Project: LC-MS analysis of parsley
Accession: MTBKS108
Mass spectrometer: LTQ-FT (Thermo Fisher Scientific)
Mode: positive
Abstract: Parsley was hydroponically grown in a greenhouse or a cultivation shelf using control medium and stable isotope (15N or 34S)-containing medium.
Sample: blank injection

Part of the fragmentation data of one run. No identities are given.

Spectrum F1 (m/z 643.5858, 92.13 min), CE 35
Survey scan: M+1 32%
221.1954 11
245.1432 15
312.1496 9
320.3901 10
331.3857 11
409.0049 14
571.6031 13
583.9519 9
585.7139 19
597.1391 16
602.2582 15
607.7256 18
615.4109 18
622.4401 11
624.6409 39
625.3556 100
626.2409 15
626.8847 21

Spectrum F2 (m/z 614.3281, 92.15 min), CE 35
281.3404 18
283.3325 38
327.0591 16
335.0664 17
338.7403 14
347.3150 22
395.2827 15
408.1754 15
425.3379 16
509.4206 17
553.6319 20
555.3953 36
567.5729 95
568.4221 48
582.6284 17
595.5977 89
596.4316 100
597.0572 22

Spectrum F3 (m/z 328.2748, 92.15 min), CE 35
213.2364 5
250.2286 7
282.2916 5
309.2874 34
310.2870 100

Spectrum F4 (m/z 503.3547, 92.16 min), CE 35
273.2550 18
281.2110 38
309.2883 12
319.3925 12
329.2909 13
331.3599 42
360.1224 17
369.2341 11
389.3991 40
415.2401 29
429.4633 11
445.5253 42
447.5111 17
457.1155 18
459.4097 20
467.2181 17
485.3254 100
486.2436 19

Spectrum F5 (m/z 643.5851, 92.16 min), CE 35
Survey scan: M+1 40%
267.2478 11
335.3716 8
361.1375 9
371.9064 10
373.6547 12
390.2628 8
502.3062 10
553.2411 9
555.5781 21
583.7842 10
586.7545 8
596.8234 13
597.5955 13
624.0948 8
625.3738 100
626.1658 18
626.8418 8
628.1641 13

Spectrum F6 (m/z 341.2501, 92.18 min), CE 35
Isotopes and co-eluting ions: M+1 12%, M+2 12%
169.1037 4
247.2550 6
305.2383 6
323.2833 100

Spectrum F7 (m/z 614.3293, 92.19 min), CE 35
234.9727 14
282.2884 32
283.2774 28
509.4420 16
515.4402 12
539.4209 29
544.2896 14
553.5450 11
554.5969 25
565.5720 14
567.6792 37
568.5196 19
569.5524 15
572.7907 27
578.0096 18
595.4651 100
596.6096 55
597.7366 19

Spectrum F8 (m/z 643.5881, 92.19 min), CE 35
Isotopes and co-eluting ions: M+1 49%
310.6826 14
329.3549 14
391.3027 12
410.3580 14
455.2256 16
471.8203 19
488.8719 13
491.5644 16
552.3214 13
555.0178 17
571.3328 20
597.0879 31
599.3182 15
606.7714 20
616.1536 17
624.8687 100
625.8041 84
632.7457 14

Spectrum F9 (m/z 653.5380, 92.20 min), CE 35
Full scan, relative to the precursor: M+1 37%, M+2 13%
389.2714 13
390.1226 5
401.3734 5
407.0308 8
609.1663 6
636.6492 100
637.6175 77

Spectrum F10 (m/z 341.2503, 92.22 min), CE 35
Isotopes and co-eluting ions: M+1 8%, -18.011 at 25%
169.0479 5
173.0811 5
247.2571 5
305.2777 6
323.2433 100

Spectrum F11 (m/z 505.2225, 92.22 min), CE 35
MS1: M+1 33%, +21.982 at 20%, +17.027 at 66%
185.1032 13
223.1849 18
245.0449 17
263.1324 20
265.0025 7
381.2877 14
383.2303 48
390.1750 8
399.0963 20
433.7683 8
445.4412 11
446.2168 7
447.4809 13
459.2890 13
461.3300 7
469.3488 9
487.3326 100
488.1667 10

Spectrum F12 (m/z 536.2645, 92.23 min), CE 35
385.1569 5
399.0910 8
477.4979 7
505.2543 100
517.4956 16
518.5012 9
519.4003 4

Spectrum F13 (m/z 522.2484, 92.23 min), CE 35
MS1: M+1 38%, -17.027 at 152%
349.3220 5
422.7161 4
433.4487 4
459.5149 5
461.3087 7
463.5257 14
476.2387 5
477.4479 4
486.5543 6
503.5576 38
505.0450 100

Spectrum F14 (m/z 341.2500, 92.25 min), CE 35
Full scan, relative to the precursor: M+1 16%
120.9703 4
135.0971 4
169.0710 4
172.9664 6
247.1505 7
305.2488 5
323.2538 100

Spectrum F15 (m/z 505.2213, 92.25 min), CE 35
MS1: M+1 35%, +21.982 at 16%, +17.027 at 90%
215.0240 10
223.2192 13
244.9622 15
262.9523 20
265.0894 6
283.1040 5
357.1549 5
369.2928 8
381.0635 8
383.2774 25
391.3625 4
399.0832 12
401.1410 4
417.4426 8
445.4309 11
447.4452 16
460.1202 4
487.1963 100

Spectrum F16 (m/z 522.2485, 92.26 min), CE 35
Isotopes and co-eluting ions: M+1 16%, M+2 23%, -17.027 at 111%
477.4863 4
491.4006 5
503.5793 20
505.0480 100

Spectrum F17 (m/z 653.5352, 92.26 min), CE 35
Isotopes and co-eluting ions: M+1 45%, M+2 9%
265.1909 5
403.3295 6
635.5402 100

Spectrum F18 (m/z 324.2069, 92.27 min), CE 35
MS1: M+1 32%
268.1776 100

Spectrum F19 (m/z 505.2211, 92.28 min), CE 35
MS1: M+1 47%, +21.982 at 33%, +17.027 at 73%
185.1519 7
215.0448 14
223.1035 12
245.0238 23
263.2331 16
265.1217 10
283.1412 9
329.2198 6
369.2377 14
381.1181 9
383.2465 34
399.3008 15
445.3588 11
447.3722 6
459.0212 7
473.3191 6
487.1652 100
488.2201 7

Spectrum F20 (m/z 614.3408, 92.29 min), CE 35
269.2253 13
337.6953 10
351.2271 14
368.3541 16
369.4334 11
377.3931 11
385.2154 13
483.3916 23
552.9887 11
555.3261 17
557.5618 12
567.4656 35
568.2375 14
568.8660 15
578.3956 18
595.3787 47
596.2107 100
597.2894 28

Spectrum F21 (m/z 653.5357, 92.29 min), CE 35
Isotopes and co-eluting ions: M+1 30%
403.4430 8
443.4125 6
607.2363 4
635.0005 17
635.6487 100

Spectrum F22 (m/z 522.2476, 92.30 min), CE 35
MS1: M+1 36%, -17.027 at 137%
399.1431 5
421.8310 5
461.3794 7
462.3591 5
463.4496 6
475.3340 5
476.2711 5
503.5798 34
504.5433 37
505.2950 100

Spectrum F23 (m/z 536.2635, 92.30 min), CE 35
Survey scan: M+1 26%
385.0457 10
399.1035 7
505.1802 100
517.4976 12
518.5060 10

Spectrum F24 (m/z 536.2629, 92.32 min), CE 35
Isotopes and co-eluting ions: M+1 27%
262.9877 4
265.1985 5
385.0624 14
399.2362 12
504.6522 9
505.2590 100
517.3959 9
518.5689 12

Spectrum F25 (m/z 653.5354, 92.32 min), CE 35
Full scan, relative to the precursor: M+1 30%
265.3232 5
389.2314 4
401.4705 4
593.4084 4
635.0513 25
635.6811 100

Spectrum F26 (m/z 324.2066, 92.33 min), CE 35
268.1801 100

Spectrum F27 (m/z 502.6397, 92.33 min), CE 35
213.0802 13
324.0229 11
329.3542 12
331.2942 39
367.1894 12
389.3376 11
413.4681 14
427.8685 10
443.3307 12
445.0543 27
445.7119 22
453.2644 11
456.3115 20
467.4924 15
471.2984 15
484.3768 100
485.3339 74
493.4166 17

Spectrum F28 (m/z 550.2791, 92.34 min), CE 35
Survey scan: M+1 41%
265.1399 11
295.2997 4
383.1796 5
385.0229 11
399.1066 11
486.3562 6
487.3757 8
489.2906 4
491.5350 5
504.5452 26
505.2913 100
531.4700 25
532.4567 22

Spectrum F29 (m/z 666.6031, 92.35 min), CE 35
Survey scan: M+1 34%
279.3428 9
312.7653 8
323.2991 9
399.3205 13
420.2844 12
422.1120 11
523.5235 6
588.8591 10
591.1859 11
592.4926 8
597.9647 6
603.2646 9
610.4051 9
630.6866 24
631.4826 11
647.8508 29
648.5377 100
649.5930 34

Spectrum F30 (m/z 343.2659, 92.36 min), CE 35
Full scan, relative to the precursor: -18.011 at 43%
109.0734 6
123.1179 10
249.1996 4
301.1616 9
307.3822 4
324.3220 31
325.2864 100

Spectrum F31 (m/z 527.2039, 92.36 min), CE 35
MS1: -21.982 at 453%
249.1212 23
339.2733 14
381.4153 16
391.2366 82
392.2612 16
395.3455 12
407.2792 68
408.3290 14
439.2585 10
462.3369 12
481.4312 34
482.3414 22
485.3038 13
491.4684 14
492.7122 17
504.8697 10
508.3990 42
509.3934 100

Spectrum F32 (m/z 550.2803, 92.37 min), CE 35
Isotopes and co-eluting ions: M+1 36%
262.9777 4
265.2728 6
383.1517 6
385.0734 16
399.3787 6
487.2701 8
489.4754 5
504.7012 20
505.3412 100
514.6514 5
531.6084 29
532.5818 9

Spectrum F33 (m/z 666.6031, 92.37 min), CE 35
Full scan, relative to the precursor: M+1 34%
226.1995 17
311.3796 18
417.3823 16
466.5202 14
481.4913 25
495.4536 13
501.2949 13
532.5286 14
607.4401 20
621.2881 50
622.0950 14
623.5734 27
626.1176 13
632.1817 15
643.3914 24
648.5222 39
649.4245 100
650.6931 21

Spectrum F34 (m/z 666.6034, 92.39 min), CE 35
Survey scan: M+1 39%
221.0287 8
267.1525 12
279.0975 8
322.2101 11
336.1985 11
365.3155 18
384.7853 8
400.3658 8
564.2133 11
592.5588 10
620.1499 21
621.2488 13
622.9510 14
625.9498 12
630.3937 11
647.7104 15
648.4963 100
649.4988 20

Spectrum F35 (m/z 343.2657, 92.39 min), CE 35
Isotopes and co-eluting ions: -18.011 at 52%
123.0971 5
174.9912 7
249.0875 6
301.2571 8
324.3719 27
325.3686 100

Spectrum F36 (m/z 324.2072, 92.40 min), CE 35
268.1874 100

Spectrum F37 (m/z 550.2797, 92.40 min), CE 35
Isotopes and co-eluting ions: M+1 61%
263.1623 4
265.1761 7
383.1910 6
385.0577 12
489.4865 5
491.5157 5
505.1505 100
531.5979 20
532.5789 11

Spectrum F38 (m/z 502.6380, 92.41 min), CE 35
280.9958 9
328.3005 21
331.2468 43
342.1345 14
393.1807 12
441.1982 9
445.3276 42
456.7175 22
457.4383 21
458.1268 15
459.4362 10
466.1861 16
471.2422 19
472.3820 12
473.6780 9
479.3629 8
484.4619 100
485.4836 89

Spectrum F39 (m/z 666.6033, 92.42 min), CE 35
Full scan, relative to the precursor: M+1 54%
312.3897 12
341.0228 12
403.3328 17
473.5460 13
547.3665 10
588.5765 10
599.7208 21
605.8113 26
607.8160 9
610.6348 22
621.1660 17
630.7205 55
635.8098 10
638.6225 15
647.8140 14
648.8083 100
649.7185 35
656.7333 23

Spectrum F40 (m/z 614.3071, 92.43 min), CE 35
265.2035 12
271.3387 20
282.2985 12
283.2446 11
314.0869 11
371.1799 15
501.4307 20
505.4592 12
509.1308 13
553.5698 28
567.7539 67
568.7898 39
572.9860 23
577.4815 19
583.2836 20
595.4429 90
596.4012 100
597.4420 36

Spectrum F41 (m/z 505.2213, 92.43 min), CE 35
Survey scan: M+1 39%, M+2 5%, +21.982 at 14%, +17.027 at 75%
184.9899 11
244.9840 12
263.0514 11
264.1070 26
381.1491 15
383.2018 12
384.2788 44
399.1850 13
400.1660 18
417.2461 19
443.3605 18
445.4906 11
447.4121 16
461.4079 10
471.1715 11
475.1399 11
487.4859 78
488.4876 100

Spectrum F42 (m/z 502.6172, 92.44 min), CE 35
172.9752 12
307.0130 14
324.2943 13
330.6525 17
369.4258 13
389.4089 29
414.0980 12
428.5168 16
439.1078 19
444.4555 18
445.3654 43
449.1360 13
453.3410 15
460.3822 14
467.4767 14
484.3365 100
485.2152 53
493.4742 15

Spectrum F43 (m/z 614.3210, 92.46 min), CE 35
265.0803 10
267.1631 12
282.9508 16
284.1132 14
410.8719 14
415.2067 10
529.3416 15
553.3964 11
555.5448 11
567.4629 53
568.2581 28
570.8808 16
572.7137 11
577.5556 20
578.4089 13
595.4968 60
596.5519 100
604.4860 10

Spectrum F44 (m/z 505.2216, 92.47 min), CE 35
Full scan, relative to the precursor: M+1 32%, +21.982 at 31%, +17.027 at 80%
224.2512 11
246.0241 8
255.1044 8
263.0316 17
264.1736 23
313.0649 12
383.2906 23
384.1719 26
399.1285 8
400.1753 15
447.4773 18
459.3533 14
460.1379 15
475.0097 43
487.5235 65
488.4050 100
489.3638 9
495.3898 11

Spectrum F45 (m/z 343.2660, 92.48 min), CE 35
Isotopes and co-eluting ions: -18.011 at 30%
108.8837 6
123.1287 7
249.0430 6
301.1832 6
307.3133 9
314.3533 13
315.3836 4
324.3112 24
325.2922 100

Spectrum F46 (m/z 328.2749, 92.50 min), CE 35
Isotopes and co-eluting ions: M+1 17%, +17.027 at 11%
155.0075 4
213.1119 5
214.2041 5
249.1737 5
250.2205 6
282.2360 6
309.2402 41
310.2492 100

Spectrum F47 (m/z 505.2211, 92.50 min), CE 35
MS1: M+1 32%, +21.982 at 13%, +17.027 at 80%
224.1881 21
263.1129 35
264.0933 21
383.3323 27
384.2944 29
399.4240 17
400.2046 24
407.2853 22
431.2978 21
443.2375 19
447.0503 26
447.6621 24
464.2424 22
469.9478 20
470.5552 22
475.1334 22
487.3977 100
488.3966 88

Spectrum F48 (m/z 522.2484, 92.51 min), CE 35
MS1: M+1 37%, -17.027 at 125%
241.2702 13
365.2703 10
369.1297 10
405.3605 7
419.3184 13
422.3802 12
435.4750 9
445.6533 6
460.5561 6
463.4148 8
465.3342 16
477.3713 16
478.4730 9
479.4512 6
486.4990 6
504.6069 25
505.6128 100
506.4321 49

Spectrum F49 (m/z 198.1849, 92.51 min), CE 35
66.9754 25
69.0643 42
79.0185 20
81.0346 55
82.9226 100
85.9531 26
92.9261 39
95.0435 45
96.9078 94
100.0058 38
107.0478 59
111.0248 30
114.1008 34
121.0748 57
128.1553 26
163.1746 32
180.1523 25
181.1295 33

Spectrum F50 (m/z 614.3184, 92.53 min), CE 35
295.1413 16
353.3260 18
359.3968 11
455.9265 18
522.9451 11
551.6483 17
553.4589 17
565.2184 14
567.7370 60
568.6305 26
569.3267 14
579.1774 11
583.6759 14
586.7417 12
595.5040 58
596.4228 100
597.2738 15
602.3217 14

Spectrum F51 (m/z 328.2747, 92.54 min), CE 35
129.0589 6
143.0309 5
213.1905 5
214.1854 6
227.2218 4
249.2085 7
282.2563 7
309.2933 50
310.2924 100

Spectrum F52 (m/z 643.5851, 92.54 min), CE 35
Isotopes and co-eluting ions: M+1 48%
281.1373 15
301.3279 13
335.7007 11
366.8123 21
371.2028 11
447.5321 12
557.7148 19
583.2368 18
585.3807 12
597.0179 14
597.6872 15
599.5414 13
602.2256 17
612.6622 16
616.0044 16
624.7796 23
625.5384 100
626.6758 34

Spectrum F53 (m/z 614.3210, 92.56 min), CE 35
282.3499 19
509.2982 25
539.4417 19
542.9481 15
552.5887 15
555.6160 28
558.2783 22
560.1567 16
567.5443 70
568.4644 26
569.4186 28
571.9167 19
572.5908 14
577.5556 29
585.4131 15
595.4365 65
596.4988 100
597.2115 28

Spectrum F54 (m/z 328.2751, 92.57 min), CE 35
129.0964 6
213.1213 5
214.1446 4
227.0755 6
228.1277 6
249.2149 4
250.2625 7
282.3475 7
292.3569 5
309.2573 40
310.2527 100

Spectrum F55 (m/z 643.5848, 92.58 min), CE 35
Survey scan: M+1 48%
335.3380 33
337.3354 17
349.3615 18
387.2976 21
389.3224 22
391.1646 27
392.2105 20
455.2495 21
527.8235 23
568.9459 48
570.7253 22
579.4874 23
583.4699 26
597.0610 28
602.3066 23
624.8986 65
625.6734 100
626.9263 24

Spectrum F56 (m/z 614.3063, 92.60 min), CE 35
251.0654 14
255.1794 26
439.3158 28
443.4945 18
445.4788 16
509.5583 45
515.4581 18
523.6050 17
546.5463 14
551.6675 22
552.9502 17
555.1940 35
567.4888 63
570.6616 18
577.9534 16
582.6256 17
595.5082 100
596.4760 66

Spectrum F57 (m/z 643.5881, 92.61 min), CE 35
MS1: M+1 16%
223.1676 15
323.3494 15
389.4101 17
392.3680 18
409.1866 15
455.3646 16
534.6901 17
543.3254 19
555.2249 20
581.7455 12
597.3947 36
599.3871 40
600.9169 12
603.7607 12
607.5015 44
624.8371 38
625.6349 100
626.5587 30

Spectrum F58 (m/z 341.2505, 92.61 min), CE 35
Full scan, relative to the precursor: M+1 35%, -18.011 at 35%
121.1116 4
135.1254 4
143.0072 6
159.0534 4
173.1057 7
305.3148 7
323.2751 100

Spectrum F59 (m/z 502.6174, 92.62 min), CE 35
207.0903 16
398.2663 19
399.3852 25
401.4880 16
415.3031 19
427.4196 22
438.4232 15
439.0507 15
441.5155 18
445.3091 24
461.4682 30
466.4323 17
470.1542 17
471.2394 27
475.3791 15
484.3074 100
485.3727 85
493.0193 20

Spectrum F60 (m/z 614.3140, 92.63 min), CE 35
409.3032 14
425.3151 16
464.4689 13
501.6544 11
509.6072 26
539.2850 30
549.4739 10
553.3517 15
556.2269 12
561.0749 10
567.5197 48
568.5893 12
570.4050 10
573.1823 12
585.4666 12
595.5168 92
596.4830 100
597.5422 18
